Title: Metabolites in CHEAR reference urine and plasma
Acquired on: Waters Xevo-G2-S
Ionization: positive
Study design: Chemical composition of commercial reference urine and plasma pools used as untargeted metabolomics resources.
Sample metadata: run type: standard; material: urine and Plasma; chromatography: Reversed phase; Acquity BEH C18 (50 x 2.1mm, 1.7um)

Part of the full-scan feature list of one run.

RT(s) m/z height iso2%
351 857.309 4.5e2 -
352 221.027 4.8e2 -
355 420.161 1.1e6 -
355 420.424 6.4e5 -
355 421.165 6.1e5 -
355 421.427 3.9e5 -
355 420.685 3.1e5 -
355 263.100 2.3e4 -
355 279.024 4.1e2 -
355 275.099 3.5e2 -
356 265.110 9.2e2 -
356 353.091 5.2e2 -
356 276.114 3.7e2 -
357 265.105 6.7e2 -
357 221.023 4.4e2 -
357 139.998 3.7e2 -
358 221.016 3.4e2 -
359 118.088 8.8e2 -
359 275.092 6.4e2 -
359 149.055 4.9e2 -
360 317.144 2.9e3 -
362 209.158 8.3e2 -
363 194.121 5.7e2 -
364 258.120 4.4e2 -
364 361.243 3.4e2 -
365 160.089 4.5e3 -
365 161.088 3.9e2 -
366 274.274 1.1e4 -
366 312.195 1.9e3 -
366 372.228 1.8e3 -
366 143.056 5.4e2 -
366 219.048 4.2e2 -
367 311.186 4.1e4 -
367 333.168 1.4e4 -
367 209.119 3.4e3 -
367 367.332 8.6e2 -
368 285.110 1.6e3 -
369 163.085 5.9e2 -
369 302.088 4.6e2 -
370 376.260 1.5e5 -
